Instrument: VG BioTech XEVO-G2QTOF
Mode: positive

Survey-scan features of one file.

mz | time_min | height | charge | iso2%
281.247 | 8.68 | 2.6e2 | - | -
128.106 | 8.68 | 1.4e2 | - | -
281.241 | 8.68 | 1.2e2 | - | -
130.050 | 8.69 | 2.4e2 | - | -
190.957 | 8.69 | 1.3e2 | - | -
182.962 | 8.69 | 2.0e2 | - | -
449.112 | 8.69 | 3.6e2 | - | -
518.317 | 8.69 | 1.7e2 | - | -
186.959 | 8.69 | 1.4e2 | - | -
153.129 | 8.69 | 1.2e2 | - | -
251.141 | 8.70 | 2.5e2 | - | -
335.202 | 8.70 | 1.1e2 | - | -
355.104 | 8.70 | 2.0e2 | - | -
113.015 | 8.70 | 1.7e2 | - | -
186.978 | 8.70 | 1.8e2 | - | -
102.033 | 8.70 | 1.8e2 | - | -
281.253 | 8.71 | 1.8e2 | - | -
186.952 | 8.71 | 1.1e2 | - | -
94.045 | 8.74 | 2.0e2 | - | -
158.965 | 8.74 | 1.6e2 | - | -
182.960 | 8.74 | 1.4e2 | - | -
147.935 | 8.74 | 1.3e2 | - | -
99.512 | 8.74 | 1.2e2 | - | -
153.127 | 8.74 | 1.1e2 | - | -
171.147 | 8.75 | 1.6e2 | - | -
141.981 | 8.75 | 1.3e2 | - | -
113.017 | 8.75 | 3.1e2 | - | -
156.989 | 8.75 | 1.2e2 | - | -
251.141 | 8.76 | 2.1e2 | - | -
149.930 | 8.76 | 1.4e2 | - | -
140.996 | 8.76 | 1.4e2 | - | -
223.983 | 8.76 | 1.4e2 | - | -
130.047 | 8.76 | 1.9e2 | - | -
297.250 | 8.77 | 1.4e2 | - | -
147.932 | 8.77 | 1.2e2 | - | -
91.505 | 8.77 | 2.2e2 | - | -
188.960 | 8.78 | 1.8e2 | - | -
151.031 | 8.78 | 1.3e2 | - | -
355.099 | 8.79 | 1.4e2 | - | -
111.522 | 8.79 | 4.6e2 | - | -
90.509 | 8.79 | 2.0e2 | - | -
128.108 | 8.80 | 2.0e2 | - | -
177.163 | 8.80 | 1.2e2 | - | -
297.241 | 8.81 | 3.1e2 | - | -
279.232 | 8.81 | 2.5e2 | - | -
110.020 | 8.81 | 2.1e2 | - | -
269.212 | 8.81 | 1.4e2 | - | -
151.039 | 8.81 | 1.0e2 | - | -
112.519 | 8.81 | 3.3e2 | - | -
224.166 | 8.81 | 1.7e2 | - | -
147.077 | 8.81 | 1.1e2 | - | -
184.989 | 8.82 | 4.0e2 | - | -
648.209 | 8.82 | 1.7e2 | - | -
284.916 | 8.82 | 1.3e2 | - | -
115.964 | 8.83 | 1.1e2 | - | -
279.240 | 8.83 | 2.0e2 | - | -
156.991 | 8.84 | 1.9e2 | - | -
130.052 | 8.84 | 1.7e2 | - | -
190.958 | 8.84 | 1.3e2 | - | -
256.915 | 8.84 | 1.2e2 | - | -
91.504 | 8.84 | 2.1e2 | - | -
281.244 | 8.85 | 2.6e2 | - | -
342.300 | 8.85 | 1.4e2 | - | -
188.958 | 8.85 | 1.1e2 | - | -
186.985 | 8.86 | 2.6e2 | - | -
140.998 | 8.86 | 1.3e2 | - | -
311.219 | 8.86 | 1.1e2 | - | -
160.096 | 8.86 | 1.4e2 | - | -
158.960 | 8.87 | 3.3e2 | - | -
149.934 | 8.87 | 1.2e2 | - | -
297.248 | 8.87 | 1.6e2 | - | -
648.224 | 8.87 | 1.4e2 | - | -
139.987 | 8.87 | 4.1e2 | - | -
335.194 | 8.88 | 1.3e2 | - | -
90.509 | 8.88 | 4.1e2 | - | -
128.109 | 8.88 | 2.0e2 | - | -
102.034 | 8.88 | 1.6e2 | - | -
163.039 | 8.89 | 4.4e2 | - | -
94.045 | 8.91 | 2.3e2 | - | -
190.958 | 8.92 | 2.0e2 | - | -
94.043 | 8.92 | 1.6e2 | - | -
160.984 | 8.92 | 1.2e2 | - | -
140.994 | 8.93 | 1.8e2 | - | -
113.019 | 8.93 | 1.8e2 | - | -
158.988 | 8.93 | 1.1e2 | - | -
297.244 | 8.93 | 2.4e2 | - | -
176.090 | 8.93 | 1.3e2 | - | -
186.956 | 8.93 | 1.7e2 | - | -
381.076 | 8.94 | 1.7e2 | - | -
128.105 | 8.94 | 1.3e2 | - | -
156.989 | 8.95 | 1.7e2 | - | -
450.113 | 8.95 | 1.2e2 | - | -
184.990 | 8.95 | 3.2e2 | - | -
130.049 | 8.95 | 2.9e2 | - | -
163.037 | 8.95 | 3.3e2 | - | -
188.954 | 8.95 | 1.3e2 | - | -
102.035 | 8.96 | 1.1e2 | - | -
149.988 | 8.96 | 1.1e2 | - | -
165.987 | 8.96 | 1.1e2 | - | -
147.931 | 8.97 | 1.6e2 | - | -
99.513 | 8.97 | 1.3e2 | - | -
167.998 | 8.97 | 1.1e2 | - | -
293.211 | 8.97 | 1.1e2 | - | -
213.188 | 8.97 | 1.1e2 | - | -
648.219 | 8.97 | 1.8e2 | - | -
148.061 | 8.97 | 2.2e2 | - | -
281.243 | 8.97 | 1.5e2 | - | -
279.232 | 8.98 | 2.8e2 | - | -
163.033 | 8.98 | 2.1e2 | - | -
141.984 | 8.98 | 1.7e2 | - | -
277.214 | 8.98 | 1.1e2 | - | -
277.222 | 8.99 | 1.7e2 | - | -
102.032 | 8.99 | 1.6e2 | - | -
355.097 | 8.99 | 1.4e2 | - | -
281.248 | 8.99 | 2.8e2 | - | -
255.236 | 9.00 | 1.2e2 | - | -
188.959 | 9.00 | 1.4e2 | - | -
160.095 | 9.00 | 1.4e2 | - | -
456.676 | 9.00 | 1.4e2 | - | -
140.993 | 9.00 | 1.1e2 | - | -
335.199 | 9.01 | 1.7e2 | - | -
224.169 | 9.01 | 1.1e2 | - | -
151.036 | 9.01 | 1.2e2 | - | -
149.927 | 9.02 | 1.3e2 | - | -
165.981 | 9.02 | 1.2e2 | - | -
186.978 | 9.03 | 3.3e2 | - | -
156.990 | 9.03 | 2.2e2 | - | -
335.204 | 9.03 | 1.5e2 | - | -
160.101 | 9.03 | 1.4e2 | - | -
265.155 | 9.03 | 1.2e2 | - | -
91.507 | 9.03 | 1.2e2 | - | -
279.236 | 9.03 | 2.5e2 | - | -
130.050 | 9.03 | 2.1e2 | - | -
449.108 | 9.03 | 3.9e2 | - | -
94.046 | 9.03 | 1.8e2 | - | -
456.684 | 9.04 | 2.0e2 | - | -
227.203 | 9.04 | 1.2e2 | - | -
186.982 | 9.04 | 2.5e2 | - | -
182.961 | 9.04 | 1.4e2 | - | -
110.019 | 9.05 | 2.1e2 | - | -
160.983 | 9.05 | 1.1e2 | - | -
147.932 | 9.06 | 1.9e2 | - | -
381.083 | 9.06 | 1.2e2 | - | -
279.092 | 9.06 | 1.2e2 | - | -
255.236 | 9.06 | 1.3e2 | - | -
241.214 | 9.06 | 1.2e2 | - | -
171.149 | 9.06 | 1.1e2 | - | -
148.057 | 9.09 | 1.6e2 | - | -
91.502 | 9.09 | 1.5e2 | - | -
478.294 | 9.09 | 3.3e2 | - | -
158.961 | 9.09 | 2.5e2 | - | -
190.959 | 9.09 | 1.5e2 | - | -
209.188 | 9.09 | 1.1e2 | - | -
478.308 | 9.09 | 1.8e2 | - | -
156.988 | 9.09 | 1.8e2 | - | -
355.106 | 9.09 | 1.7e2 | - | -
110.019 | 9.10 | 1.9e2 | - | -
163.039 | 9.10 | 4.9e2 | - | -
223.988 | 9.10 | 2.6e2 | - | -
449.100 | 9.10 | 1.9e2 | - | -
188.959 | 9.10 | 1.6e2 | - | -
284.917 | 9.10 | 1.3e2 | - | -
147.076 | 9.10 | 1.2e2 | - | -
156.991 | 9.11 | 1.8e2 | - | -
127.039 | 9.11 | 1.1e2 | - | -
521.346 | 9.11 | 3.3e2 | - | -
284.331 | 9.11 | 3.0e2 | - | -
113.018 | 9.11 | 2.7e2 | - | -
478.302 | 9.12 | 2.1e2 | - | -
639.242 | 9.12 | 1.3e2 | - | -
521.331 | 9.13 | 1.8e2 | - | -
176.094 | 9.13 | 1.1e2 | - | -
131.534 | 9.13 | 2.5e2 | - | -
295.230 | 9.13 | 1.4e2 | - | -
640.222 | 9.13 | 1.1e2 | - | -
147.931 | 9.14 | 2.3e2 | - | -
148.061 | 9.14 | 1.6e2 | - | -
91.504 | 9.14 | 1.7e2 | - | -
171.150 | 9.15 | 1.6e2 | - | -
281.238 | 9.15 | 1.2e2 | - | -
160.981 | 9.15 | 1.2e2 | - | -
110.021 | 9.15 | 2.7e2 | - | -
186.980 | 9.15 | 2.3e2 | - | -
251.147 | 9.15 | 1.9e2 | - | -
151.035 | 9.16 | 1.1e2 | - | -
128.109 | 9.16 | 1.6e2 | - | -
141.979 | 9.16 | 1.3e2 | - | -
213.188 | 9.16 | 1.3e2 | - | -
241.214 | 9.17 | 1.6e2 | - | -
255.228 | 9.17 | 1.5e2 | - | -
355.098 | 9.17 | 1.1e2 | - | -
449.114 | 9.17 | 2.2e2 | - | -
112.520 | 9.17 | 1.8e2 | - | -
498.313 | 9.17 | 1.2e2 | - | -
195.993 | 9.17 | 1.1e2 | - | -
297.244 | 9.18 | 2.1e2 | - | -
90.502 | 9.18 | 4.3e2 | - | -
279.237 | 9.18 | 1.9e2 | - | -
182.960 | 9.18 | 1.6e2 | - | -
355.108 | 9.18 | 1.1e2 | - | -
